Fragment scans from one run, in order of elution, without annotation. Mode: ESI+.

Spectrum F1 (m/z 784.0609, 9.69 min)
Large, above 50% of base peak: [233.1736 / 175.1324 / 117.0915 / 186.1252 / 215.1454 / 291.2161 / 784.0612]
Medium, 10-50%: [447.2972 / 244.1643 / 505.3310 / 389.2504 / 273.1877 / 621.4156 / 157.1202]

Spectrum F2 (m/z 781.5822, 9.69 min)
Large, above 50% of base peak: [233.1748 / 175.1324]
Medium, 10-50%: [186.1233 / 117.0910 / 291.2163 / 563.3758 / 157.1212 / 505.3354 / 447.2902 / 244.1661 / 679.4554 / 779.4620 / 781.5727 / 407.3000]

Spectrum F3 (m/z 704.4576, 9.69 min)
Large, above 50% of base peak: [297.0232 / 315.0335]
Medium, 10-50%: [371.0957 / 295.0093 / 313.0167 / 427.1571 / 249.0027 / 251.0167 / 267.0140]
Small, below 10%: [298.0265 / 223.0233 / 316.0382 / 333.0396 / 225.0363]

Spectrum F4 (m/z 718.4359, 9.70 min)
Large, above 50% of base peak: [423.2005 / 323.1451]
Medium, 10-50%: [239.0904 / 367.1364 / 497.2742 / 295.1506 / 349.1267 / 311.0760 / 424.2064 / 255.0103 / 267.0843 / 293.0642 / 395.1353 / 311.0004]

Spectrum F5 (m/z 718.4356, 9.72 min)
Large, above 50% of base peak: [423.1994 / 323.1478 / 367.1387]
Medium, 10-50%: [311.0020 / 525.2631 / 397.2188 / 239.0899 / 497.2687 / 339.0644 / 295.1561 / 424.2016 / 329.0116 / 395.1278 / 264.9957]

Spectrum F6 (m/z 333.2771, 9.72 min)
Large, above 50% of base peak: [105.0339 / 149.0602]
Medium, 10-50%: [150.0657]
Small, below 10%: [91.0536 / 241.2812 / 124.0878]

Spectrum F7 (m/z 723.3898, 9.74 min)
Large, above 50% of base peak: [723.3918]
Medium, 10-50%: [667.3282 / 337.1055]
Small, below 10%: [721.4101 / 611.2654 / 413.2665 / 149.0590 / 668.3309 / 593.2567 / 721.4808 / 621.3300 / 425.2020 / 239.0153 / 283.2633]

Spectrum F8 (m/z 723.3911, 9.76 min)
Large, above 50% of base peak: [723.3909]
Medium, 10-50%: [667.3300]
Small, below 10%: [611.2682 / 668.3334 / 337.1079 / 593.2568 / 283.2619 / 537.1989 / 721.4920 / 117.0927 / 424.2030 / 621.3242 / 555.1949 / 594.2589]

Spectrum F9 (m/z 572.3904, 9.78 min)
Large, above 50% of base peak: [572.3906]
Medium, 10-50%: [460.2754 / 400.2476 / 317.1672 / 202.1210 / 248.1263 / 267.1401 / 337.1062 / 513.3597 / 249.1347 / 365.1346 / 461.3007 / 127.0839]
Small, below 10%: [512.3647]

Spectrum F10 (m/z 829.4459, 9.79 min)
Large, above 50% of base peak: [829.4420]
Medium, 10-50%: [827.5975 / 407.2006 / 193.1189 / 365.1321 / 755.3773 / 484.3792]
Small, below 10%: [315.0962 / 483.3636 / 826.5720 / 489.3636 / 826.6349 / 111.1216 / 255.2204]

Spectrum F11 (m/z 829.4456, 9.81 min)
Large, above 50% of base peak: [829.4458]
Medium, 10-50%: [827.5845 / 483.3770]
Small, below 10%: [484.3776 / 309.2855 / 486.3416 / 407.1914 / 482.3719 / 650.5956 / 485.4505 / 755.3939 / 294.1224 / 143.1029 / 311.0764]

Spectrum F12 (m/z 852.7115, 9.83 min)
Large, above 50% of base peak: [283.2616]
Medium, 10-50%: [284.2619 / 852.7148]
Small, below 10%: [489.3690 / 850.4699 / 327.2841 / 293.2092 / 849.6275 / 125.0986 / 199.1333 / 107.0862 / 207.1805 / 115.0827 / 365.1379]

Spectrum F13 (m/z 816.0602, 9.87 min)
Large, above 50% of base peak: [816.0594]
Medium, 10-50%: [813.5844 / 813.6402 / 175.1316 / 389.2536 / 737.5094 / 233.1742 / 447.2895 / 273.1879 / 563.3678 / 679.4614 / 117.0882 / 157.1266 / 302.2025]

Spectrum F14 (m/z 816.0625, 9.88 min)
Large, above 50% of base peak: [816.0577 / 175.1329]
Medium, 10-50%: [813.6276 / 186.1230 / 233.1733 / 117.0921 / 273.1836 / 447.2917 / 813.0865 / 679.4575 / 563.3807 / 302.2055 / 291.2134 / 448.2962]

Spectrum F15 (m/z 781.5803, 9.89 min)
Large, above 50% of base peak: [779.4496]
Medium, 10-50%: [781.5788]
Small, below 10%: [337.0934 / 157.1236 / 175.1306 / 323.2513 / 283.1801 / 231.1554 / 778.4305 / 185.1242 / 387.2279 / 277.2133 / 779.3773 / 233.1731]

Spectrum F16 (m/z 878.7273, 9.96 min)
Large, above 50% of base peak: [309.2785]
Medium, 10-50%: [878.7327 / 310.2765 / 534.3829 / 117.0920 / 157.1233 / 875.5748 / 226.9452 / 442.3766]
Small, below 10%: [533.3782 / 265.2546 / 227.1290 / 252.8694 / 397.3377]

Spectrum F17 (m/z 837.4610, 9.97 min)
Large, above 50% of base peak: [837.4577]
Medium, 10-50%: [309.2746 / 735.3737 / 834.6985]
Small, below 10%: [834.5951 / 533.3770 / 835.4598 / 177.1087 / 491.3788 / 707.4063 / 310.2772 / 834.4783 / 835.5554 / 275.2031]

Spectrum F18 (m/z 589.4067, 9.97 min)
Large, above 50% of base peak: [589.4142]
Medium, 10-50%: [587.4344 / 333.1670 / 321.1794 / 249.1094]
Small, below 10%: [382.3619 / 207.0742 / 305.1337 / 149.0578 / 405.3518 / 137.1368 / 207.0580 / 212.1413 / 262.2497]

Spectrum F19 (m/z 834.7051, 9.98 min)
Large, above 50% of base peak: [309.2800]
Medium, 10-50%: [834.6990 / 310.2812 / 481.2110 / 735.3940 / 831.5532 / 369.0005 / 323.0038 / 297.0272]
Small, below 10%: [225.1441 / 491.3694 / 832.5954 / 175.1320 / 639.3267]

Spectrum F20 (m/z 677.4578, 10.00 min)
Large, above 50% of base peak: [365.1330]
Medium, 10-50%: [677.4619 / 337.1019 / 675.4562]
Small, below 10%: [366.1366 / 674.5265 / 489.3474 / 421.2217 / 283.2610 / 505.3448 / 468.3713 / 243.0963 / 355.2130 / 109.1016]

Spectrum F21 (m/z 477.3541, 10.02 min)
Large, above 50% of base peak: [477.3518]
Medium, 10-50%: [133.1000]
Small, below 10%: [112.0913 / 135.1159 / 103.0531 / 121.1011 / 83.0845 / 270.2419 / 175.1425 / 93.0684 / 89.0586 / 163.1098 / 109.0642 / 109.1013]

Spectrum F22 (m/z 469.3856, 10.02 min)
Large, above 50% of base peak: [469.3842]
Medium, 10-50%: [467.3748]
Small, below 10%: [95.0853 / 109.0721 / 331.1926 / 466.3584 / 135.1188 / 147.1133 / 353.2398 / 153.0968 / 252.8684 / 302.2080]

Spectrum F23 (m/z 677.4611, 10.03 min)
Large, above 50% of base peak: [365.1348]
Medium, 10-50%: [677.4709 / 337.1049 / 366.1353 / 675.4570]
Small, below 10%: [674.5147 / 675.4952 / 421.2505 / 307.1917 / 639.4917 / 95.0852 / 228.1390 / 320.1821 / 536.3915]

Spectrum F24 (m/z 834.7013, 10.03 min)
Large, above 50% of base peak: [309.2777]
Medium, 10-50%: [834.6971 / 310.2845 / 537.2780 / 831.5938 / 832.5663 / 481.2070 / 639.3448 / 133.0878]
Small, below 10%: [277.2181 / 533.3773 / 435.3597 / 497.2645 / 521.3467]

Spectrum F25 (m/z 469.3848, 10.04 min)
Large, above 50% of base peak: [469.3837]
Medium, 10-50%: [467.3846]
Small, below 10%: [180.9991 / 226.0344 / 151.1086 / 177.1488 / 152.9894 / 79.0499 / 136.1201 / 215.1038 / 170.0863 / 311.1273]

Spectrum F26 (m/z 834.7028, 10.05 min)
Large, above 50% of base peak: [309.2777]
Medium, 10-50%: [834.7040 / 310.2811]
Small, below 10%: [337.0947 / 832.5774 / 355.2765 / 335.2964 / 537.2646 / 538.2725 / 117.0929 / 233.1790 / 365.1326 / 295.0288 / 291.2264]

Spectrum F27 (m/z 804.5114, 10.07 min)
Large, above 50% of base peak: [341.0131 / 283.2611 / 471.1490]
Medium, 10-50%: [359.0225 / 415.0854 / 342.0146 / 269.0252 / 801.5319 / 313.0165 / 416.0855 / 736.5242 / 397.0744 / 295.0098 / 369.0798]

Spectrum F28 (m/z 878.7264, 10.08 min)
Large, above 50% of base peak: [309.2778]
Medium, 10-50%: [878.7316 / 469.3578 / 310.2889 / 451.3550 / 808.5975 / 452.3615 / 309.2434]
Small, below 10%: [809.4809 / 175.1369 / 679.5068 / 875.5858 / 233.1691 / 467.3751]

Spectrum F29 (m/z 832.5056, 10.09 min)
Large, above 50% of base peak: [309.2758 / 639.3366 / 537.2710]
Medium, 10-50%: [435.2024 / 481.2072 / 538.2677 / 279.0901 / 367.0295 / 640.3443 / 335.1423 / 829.6222 / 369.0035 / 409.2137 / 310.2833]

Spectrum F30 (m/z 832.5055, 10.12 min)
Large, above 50% of base peak: [309.2788 / 537.2694 / 639.3361]
Medium, 10-50%: [538.2764 / 640.3421 / 481.2059 / 829.5898 / 335.1571 / 349.0186 / 407.1335 / 381.1524 / 175.1325 / 583.2751 / 425.1416]

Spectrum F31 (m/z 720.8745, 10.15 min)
Large, above 50% of base peak: [175.1317 / 283.2609]
Medium, 10-50%: [621.4218 / 505.3336 / 117.0902 / 717.4891 / 233.1737 / 157.1247 / 284.2675 / 718.4903 / 351.2184 / 563.3765 / 291.2145 / 679.4548]

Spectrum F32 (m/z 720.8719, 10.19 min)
Large, above 50% of base peak: [175.1314 / 283.2605 / 233.1740 / 117.0921 / 389.2490]
Medium, 10-50%: [291.2099 / 157.1231 / 717.4839 / 621.4196 / 262.1945 / 563.3765 / 349.2589 / 447.2877 / 166.1250]

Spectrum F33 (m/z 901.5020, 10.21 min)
Large, above 50% of base peak: [901.5013]
Medium, 10-50%: [284.2665]
Small, below 10%: [323.2528 / 899.5037 / 898.7406 / 845.4410 / 897.6223 / 283.2607 / 899.7693 / 898.5822 / 897.7470 / 636.3452 / 899.6264 / 430.3786]

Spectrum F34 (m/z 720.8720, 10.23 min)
Large, above 50% of base peak: [175.1320 / 283.2603 / 117.0917 / 233.1756 / 447.2930 / 157.1213]
Medium, 10-50%: [284.2654 / 186.1230 / 115.0756 / 505.3319 / 563.3685 / 717.4965 / 621.4132 / 215.1448]

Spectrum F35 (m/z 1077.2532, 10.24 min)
Large, above 50% of base peak: [1074.7759 / 1077.2579 / 1074.2902 / 1075.2933]
Medium, 10-50%: [273.1850 / 291.2144 / 1073.2960 / 175.1346 / 117.0934 / 1074.1951 / 737.5067 / 311.2110 / 621.4134 / 601.4086]

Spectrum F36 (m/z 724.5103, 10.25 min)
Large, above 50% of base peak: [233.1726 / 175.1351 / 389.2483 / 157.1226]
Medium, 10-50%: [621.4185 / 283.2661 / 447.2936 / 117.0917 / 438.2935 / 331.2066 / 380.2345 / 563.3756 / 679.4632 / 505.3329]

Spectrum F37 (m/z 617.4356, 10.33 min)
Large, above 50% of base peak: [617.4338]
Medium, 10-50%: [333.1655 / 615.4178 / 615.4843 / 331.1485 / 311.2906]
Small, below 10%: [557.4211 / 137.0579 / 519.4073 / 473.3509 / 243.0872 / 197.0857 / 160.0907 / 615.2645]

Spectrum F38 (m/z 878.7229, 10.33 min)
Large, above 50% of base peak: [309.2799]
Medium, 10-50%: [878.7274 / 310.2845 / 115.0732 / 845.5804 / 133.0840 / 175.1299 / 875.6804 / 737.4904 / 291.2260]
Small, below 10%: [874.6624 / 272.1967 / 844.5587 / 875.6100]

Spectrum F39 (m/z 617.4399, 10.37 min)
Large, above 50% of base peak: [617.4356]
Medium, 10-50%: [333.1657 / 335.2144]
Small, below 10%: [311.2967 / 315.1617 / 334.1681 / 614.4327 / 615.4307 / 335.1798 / 337.1061 / 331.1571 / 153.1318 / 197.0761 / 333.1141]

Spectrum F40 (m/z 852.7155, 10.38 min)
Large, above 50% of base peak: [283.2634]
Medium, 10-50%: [284.2677 / 852.7040]
Small, below 10%: [849.6910 / 849.5295 / 415.3378 / 850.5545 / 613.3942 / 147.1206 / 829.5883 / 365.1324 / 117.0918 / 465.3826 / 413.3767]

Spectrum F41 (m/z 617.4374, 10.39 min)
Large, above 50% of base peak: [617.4390]
Medium, 10-50%: [333.1648 / 615.4257 / 614.4359]
Small, below 10%: [311.2930 / 331.1523 / 597.4954 / 503.3200 / 253.2371 / 160.0951 / 334.1783 / 147.0779 / 233.1635 / 332.1517]

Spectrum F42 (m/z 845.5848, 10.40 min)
Large, above 50% of base peak: [845.5880]
Medium, 10-50%: [843.5912 / 842.6008 / 621.4326 / 841.6122 / 842.1042 / 842.6493 / 843.1000 / 273.1856 / 841.6693 / 175.1294 / 233.1702 / 244.1633 / 619.4115]

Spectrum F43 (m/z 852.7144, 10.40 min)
Large, above 50% of base peak: [283.2618]
Medium, 10-50%: [852.7100 / 284.2651]
Small, below 10%: [183.2110 / 850.6052 / 163.0744 / 89.0629 / 165.0906 / 149.1290 / 271.2618 / 807.5212 / 849.5247 / 521.3651 / 850.5659]

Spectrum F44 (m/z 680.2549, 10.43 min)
Large, above 50% of base peak: [365.1360]
Medium, 10-50%: [337.1042 / 366.1405 / 338.1071 / 283.2571]
Small, below 10%: [284.2635 / 678.4908 / 677.4866 / 369.2333 / 678.6060 / 377.2347 / 181.0848 / 395.2960 / 613.4385]

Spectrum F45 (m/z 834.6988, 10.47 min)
Large, above 50% of base peak: [309.2776]
Medium, 10-50%: [310.2798 / 834.6995]
Small, below 10%: [89.0573 / 832.6154 / 831.6755 / 193.1218 / 831.0584 / 832.5544 / 229.1957 / 519.3957 / 433.3335 / 153.0885 / 549.2903]

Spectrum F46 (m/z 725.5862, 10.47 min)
Large, above 50% of base peak: [725.5856]
Medium, 10-50%: [233.1748 / 563.3769 / 679.4605 / 186.1207]
Small, below 10%: [199.1689 / 291.2188 / 723.5516 / 283.2591 / 251.1837 / 175.1335 / 505.3410 / 438.2793 / 467.3025]

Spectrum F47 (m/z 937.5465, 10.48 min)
Large, above 50% of base peak: [937.5468]
Medium, 10-50%: [935.5314]
Small, below 10%: [935.6687 / 396.0273 / 469.0951 / 413.0338 / 283.2578 / 873.5927 / 471.0997 / 767.3933 / 545.1732 / 527.1689 / 935.7661 / 733.5354]

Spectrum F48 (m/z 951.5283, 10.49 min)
Large, above 50% of base peak: [951.5306]
Medium, 10-50%: [949.5322 / 949.7477]
Small, below 10%: [874.1210 / 873.5920 / 949.6348 / 651.3317 / 203.0500 / 563.3854 / 175.1204 / 449.2116 / 934.7049 / 139.0750 / 875.6130]

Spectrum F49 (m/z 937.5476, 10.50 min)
Large, above 50% of base peak: [937.5463]
Medium, 10-50%: [935.5312]
Small, below 10%: [413.0315 / 526.1660 / 469.0953 / 414.0363 / 395.0222 / 525.1527 / 767.4161 / 768.4142 / 470.1114 / 396.0281 / 597.4175 / 307.2570]

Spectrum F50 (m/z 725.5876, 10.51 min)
Large, above 50% of base peak: [725.5855]
Medium, 10-50%: [117.0924 / 621.4093 / 505.3314 / 447.2917 / 563.3710 / 175.1349 / 723.5563]
Small, below 10%: [389.2492 / 244.1622 / 679.4476 / 554.3721 / 206.1399 / 186.1250]

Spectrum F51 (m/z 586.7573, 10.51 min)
Large, above 50% of base peak: [389.2473 / 505.3336 / 175.1349 / 233.1772 / 117.0897 / 447.2916 / 583.4385]
Medium, 10-50%: [506.3366 / 553.4451 / 563.3727 / 487.3317 / 371.2361 / 390.2565 / 151.1109]

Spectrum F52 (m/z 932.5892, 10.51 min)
Large, above 50% of base peak: [413.0331 / 525.1573 / 395.0210 / 469.0933]
Medium, 10-50%: [393.0094 / 581.2203 / 411.0161 / 467.0794 / 523.1448 / 655.2912 / 526.1599 / 414.0346 / 711.3492 / 841.4943]

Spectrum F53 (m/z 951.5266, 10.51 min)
Large, above 50% of base peak: [951.5261]
Medium, 10-50%: [949.5469 / 949.6221 / 874.1324]
Small, below 10%: [947.6673 / 874.0945 / 270.7061 / 873.5925 / 873.6257 / 895.4651 / 621.4382 / 447.2889 / 651.3401 / 872.6058]

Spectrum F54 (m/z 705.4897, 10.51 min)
Large, above 50% of base peak: [705.4930 / 365.1334 / 309.2794]
Medium, 10-50%: [421.2160 / 366.1357 / 702.4980 / 703.4961 / 517.3865 / 533.3738 / 419.2458]
Small, below 10%: [135.1182 / 310.2843 / 173.1134 / 136.0851]

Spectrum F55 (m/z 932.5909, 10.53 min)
Large, above 50% of base peak: [395.0226 / 413.0330 / 469.0959 / 525.1567]
Medium, 10-50%: [411.0177 / 414.0381 / 841.4966 / 711.3583 / 655.2938 / 396.0243 / 581.2255 / 393.0059 / 470.1021 / 526.1639]

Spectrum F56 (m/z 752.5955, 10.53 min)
Large, above 50% of base peak: [227.1997]
Medium, 10-50%: [752.6050 / 228.2013]
Small, below 10%: [750.5410 / 749.4989 / 411.3608 / 197.1317 / 199.1661 / 441.3141 / 108.0912 / 465.3960 / 750.4462 / 199.0883 / 750.6140]

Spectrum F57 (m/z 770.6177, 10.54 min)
Large, above 50% of base peak: [770.6183]
Medium, 10-50%: [284.2656]
Small, below 10%: [411.3587 / 337.0999 / 768.6160 / 768.5166 / 245.1511 / 161.0964 / 146.0948 / 767.5989 / 768.0015 / 190.1319 / 395.3610 / 311.1657]

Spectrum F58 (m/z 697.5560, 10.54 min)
Large, above 50% of base peak: [697.5626]
Medium, 10-50%: [695.5445 / 399.2356 / 227.1233 / 561.4054 / 125.0952 / 387.2548 / 635.4828 / 377.2309 / 411.3472 / 175.1305 / 209.1500]
Small, below 10%: [255.2302 / 189.1105]

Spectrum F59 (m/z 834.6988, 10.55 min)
Large, above 50% of base peak: [309.2789]
Medium, 10-50%: [834.6990 / 310.2833 / 519.3898]
Small, below 10%: [353.2985 / 832.6074 / 652.5916 / 634.5847 / 233.1891 / 277.2160 / 235.1339 / 177.1101 / 365.1275 / 217.1908]

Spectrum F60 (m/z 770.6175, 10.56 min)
Large, above 50% of base peak: [770.6232]
Medium, 10-50%: [284.2675 / 768.5400 / 199.1675]
Small, below 10%: [337.1025 / 283.2651 / 261.1829 / 767.5761 / 123.0904 / 327.2046 / 489.3242 / 124.0929 / 483.8273 / 200.1743]

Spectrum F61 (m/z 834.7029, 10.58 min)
Large, above 50% of base peak: [309.2784]
Medium, 10-50%: [310.2821 / 834.6977 / 634.5828 / 652.5917]
Small, below 10%: [635.5817 / 185.1345 / 117.0920 / 227.2376 / 549.4209 / 221.1331 / 491.3691 / 832.5961 / 831.5897]

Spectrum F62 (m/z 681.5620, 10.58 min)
Large, above 50% of base peak: [365.1354 / 681.5621]
Medium, 10-50%: [337.1031 / 366.1400]
Small, below 10%: [199.1696 / 338.1059 / 284.2647 / 679.5335 / 283.2605 / 401.2349 / 200.1742 / 678.5569 / 678.4837 / 679.4782]

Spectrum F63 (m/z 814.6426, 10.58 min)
Large, above 50% of base peak: [634.5758 / 814.6496]
Medium, 10-50%: [652.5848 / 635.5721 / 811.6117 / 653.5812 / 811.5389 / 812.5948 / 296.2545 / 531.4353 / 503.3705 / 447.2838 / 616.5594 / 812.6431]

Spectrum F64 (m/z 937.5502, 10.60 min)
Large, above 50% of base peak: [937.5507]
Small, below 10%: [935.5286 / 413.0409 / 395.0245 / 526.1658 / 470.0948 / 469.1020 / 307.2607 / 414.0328 / 881.4831 / 396.0215 / 935.6913 / 525.1791 / 657.2925]

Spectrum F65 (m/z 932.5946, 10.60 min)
Large, above 50% of base peak: [395.0241 / 469.0949 / 413.0360 / 525.1600]
Medium, 10-50%: [841.5010 / 414.0390 / 526.1656 / 599.2326 / 451.0843 / 711.3641 / 581.2225 / 655.3164 / 582.2322 / 396.0258]

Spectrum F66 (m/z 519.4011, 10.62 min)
Large, above 50% of base peak: [235.1302]
Medium, 10-50%: [519.4016]
Small, below 10%: [151.1126 / 517.3547 / 236.1352 / 516.3690 / 517.3880 / 121.1105 / 331.3068 / 119.0881 / 194.9936 / 517.2950 / 143.1093 / 237.1976]

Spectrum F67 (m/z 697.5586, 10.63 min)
Large, above 50% of base peak: [697.5591]
Medium, 10-50%: [695.5403 / 629.4164 / 417.2279 / 387.2643]
Small, below 10%: [189.1175 / 126.0993 / 445.2561 / 279.2377 / 205.1588 / 123.1184 / 648.4334 / 110.0671 / 82.9464]

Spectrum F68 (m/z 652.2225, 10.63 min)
Large, above 50% of base peak: [337.1034]
Medium, 10-50%: [338.1106]
Small, below 10%: [339.1071 / 362.2408 / 649.4907 / 343.2196 / 361.2299]

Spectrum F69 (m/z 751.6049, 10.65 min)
Large, above 50% of base peak: [751.6104]
Medium, 10-50%: [749.5144 / 309.2792 / 748.5464 / 311.2844]
Small, below 10%: [561.4132 / 310.2833 / 748.6295 / 227.1948 / 683.4181 / 209.1152 / 749.6140 / 295.2332 / 407.3755]

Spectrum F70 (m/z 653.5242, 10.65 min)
Large, above 50% of base peak: [337.1024]
Medium, 10-50%: [653.5236 / 338.1083]
Small, below 10%: [339.1106 / 343.2297 / 401.2228 / 345.2389 / 149.1004 / 201.1586 / 361.2290 / 651.4959 / 143.1046 / 379.2523 / 109.0980]

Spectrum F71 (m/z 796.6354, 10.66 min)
Large, above 50% of base peak: [796.6357]
Medium, 10-50%: [89.0576 / 310.2757 / 725.5020 / 793.6329 / 794.5836 / 195.1137]
Small, below 10%: [793.6901 / 485.3617 / 283.1476 / 629.4279 / 513.3633 / 321.1304 / 726.6256]

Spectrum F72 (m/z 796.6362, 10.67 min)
Large, above 50% of base peak: [796.6300]
Medium, 10-50%: [794.5701 / 793.5734 / 630.4469 / 292.2250]
Small, below 10%: [793.9645 / 261.1108 / 274.2371 / 309.2812 / 513.3175 / 269.1904 / 185.1392 / 89.0639 / 267.1588]

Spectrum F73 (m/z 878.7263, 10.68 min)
Large, above 50% of base peak: [309.2750]
Medium, 10-50%: [310.2861 / 875.1038 / 874.6098 / 878.7238 / 117.0931 / 875.6234 / 874.0851]
Small, below 10%: [115.0741 / 506.3408 / 563.4142 / 830.5645 / 525.3422 / 175.1273]

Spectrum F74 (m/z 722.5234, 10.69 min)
Large, above 50% of base peak: [283.2618]
Medium, 10-50%: [720.6307 / 233.1729 / 284.2662 / 175.1335 / 117.0898 / 719.5097 / 505.3304 / 157.1217 / 621.4193 / 115.0746]
Small, below 10%: [447.2908 / 389.2487 / 215.1424]

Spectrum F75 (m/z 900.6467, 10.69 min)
Large, above 50% of base peak: [900.6581 / 175.1317 / 117.0917 / 233.1733]
Medium, 10-50%: [897.6551 / 157.1205 / 186.1273 / 898.1713 / 898.6578 / 291.2084 / 621.4168 / 447.2936 / 159.1391 / 679.4562]

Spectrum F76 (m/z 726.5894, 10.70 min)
Large, above 50% of base peak: [726.5900]
Medium, 10-50%: [331.2079 / 157.1211 / 285.2667]
Small, below 10%: [175.1327 / 622.4063 / 505.3340 / 448.2854 / 117.0935 / 679.4642 / 313.1890 / 563.3550 / 506.3449 / 447.2985]

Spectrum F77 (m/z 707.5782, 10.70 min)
Large, above 50% of base peak: [365.1329 / 707.5779]
Medium, 10-50%: [366.1352 / 704.5134]
Small, below 10%: [705.5023 / 705.5621 / 227.2000 / 705.6381 / 244.1065 / 207.1440 / 313.1642 / 310.2853 / 322.1275 / 255.2268]

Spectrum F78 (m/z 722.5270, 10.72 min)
Large, above 50% of base peak: [283.2618 / 720.6340]
Medium, 10-50%: [284.2660 / 233.1736 / 563.3810 / 719.5185 / 175.1314 / 157.1203 / 505.3323 / 447.2892]
Small, below 10%: [720.5059 / 621.4219 / 117.0933 / 679.4550]

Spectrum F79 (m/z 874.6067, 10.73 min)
Large, above 50% of base peak: [871.6234 / 872.1252 / 874.6056 / 175.1348]
Medium, 10-50%: [873.0947 / 291.2099 / 680.4850 / 244.1611 / 505.3310 / 215.1423 / 621.4226 / 159.1399 / 679.4613 / 871.1170]

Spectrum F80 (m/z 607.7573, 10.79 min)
Large, above 50% of base peak: [175.1308 / 447.2894 / 505.3297 / 389.2536 / 233.1713]
Medium, 10-50%: [563.3725 / 115.0748 / 351.2192 / 291.2128 / 438.2872 / 117.0898 / 605.4706 / 503.3174 / 496.3280]

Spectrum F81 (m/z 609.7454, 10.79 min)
Large, above 50% of base peak: [609.7458 / 447.2921]
Medium, 10-50%: [505.3309 / 389.2497 / 563.3814 / 607.4654 / 175.1328 / 380.2457 / 331.2107 / 233.1739 / 525.3531 / 293.1709 / 117.0926 / 448.2973]

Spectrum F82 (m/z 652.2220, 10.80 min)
Large, above 50% of base peak: [337.1028]
Medium, 10-50%: [338.1066]
Small, below 10%: [283.2612]

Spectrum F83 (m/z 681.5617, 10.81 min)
Large, above 50% of base peak: [681.5609 / 365.1353]
Medium, 10-50%: [337.1034 / 366.1397]
Small, below 10%: [338.1077 / 283.2587 / 284.2696 / 679.4886 / 678.5229 / 399.2055 / 401.2270 / 679.5598 / 368.1476 / 133.0864]

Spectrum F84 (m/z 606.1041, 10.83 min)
Large, above 50% of base peak: [117.0912 / 505.3332 / 233.1734 / 389.2474 / 175.1320 / 603.4507 / 447.2940 / 563.3731]
Medium, 10-50%: [157.1213 / 604.4538 / 313.1995 / 380.2436 / 365.1331 / 291.2137]

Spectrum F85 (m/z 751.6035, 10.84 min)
Large, above 50% of base peak: [751.6015]
Small, below 10%: [749.5433 / 311.2836 / 309.2775 / 465.3372 / 749.6312 / 748.5336 / 178.1146 / 227.1917 / 737.4902 / 267.2706 / 427.3262 / 310.2845 / 242.3071]

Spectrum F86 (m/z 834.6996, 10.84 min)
Large, above 50% of base peak: [309.2776]
Medium, 10-50%: [764.5645 / 310.2812 / 834.7096 / 765.5528 / 831.5758]
Small, below 10%: [491.3787 / 111.1172 / 652.5788 / 429.3239 / 271.2655 / 549.4162 / 466.3720 / 567.4717]

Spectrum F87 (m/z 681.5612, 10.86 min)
Large, above 50% of base peak: [365.1351 / 681.5626]
Medium, 10-50%: [337.1013 / 366.1398]
Small, below 10%: [284.2647 / 679.5446 / 338.1052 / 283.2596 / 401.2249 / 678.5358 / 645.4317 / 243.1008 / 369.2379 / 527.4028]

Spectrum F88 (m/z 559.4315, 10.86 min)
Large, above 50% of base peak: [275.1609]
Medium, 10-50%: [559.4301 / 276.1637]
Small, below 10%: [261.1450 / 303.1888 / 412.3600 / 275.1223 / 277.1584 / 411.3647 / 275.2850]

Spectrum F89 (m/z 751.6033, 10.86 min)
Large, above 50% of base peak: [751.6028]
Medium, 10-50%: [310.2805]
Small, below 10%: [309.2771 / 749.5749 / 411.3795 / 466.3371 / 337.1039 / 609.7756 / 748.5326 / 227.1955 / 141.1689 / 311.2846 / 679.4564 / 748.6161]

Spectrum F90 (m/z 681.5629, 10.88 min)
Large, above 50% of base peak: [681.5613 / 365.1352]
Medium, 10-50%: [337.1047 / 366.1378]
Small, below 10%: [679.5493 / 338.1097 / 367.1418 / 283.2605 / 399.2197 / 109.0646 / 678.5059 / 284.2693 / 147.1324 / 371.2550]

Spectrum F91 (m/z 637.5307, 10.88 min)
Large, above 50% of base peak: [637.5356]
Medium, 10-50%: [325.2016 / 337.1085 / 635.4944 / 199.1697 / 284.2696]
Small, below 10%: [109.0660 / 125.0982 / 283.2658 / 199.1515 / 354.2202 / 292.2080 / 604.4519 / 634.4672]

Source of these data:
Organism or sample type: Homo sapiens
Instrument: maXis
Study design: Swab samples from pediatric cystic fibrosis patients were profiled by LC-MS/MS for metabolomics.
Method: maXis LC-MS/MS
Clinical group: pediatric cystic fibrosis
Study: Pediatric CF samples
Tags: Cystic fibrosis, pediatric
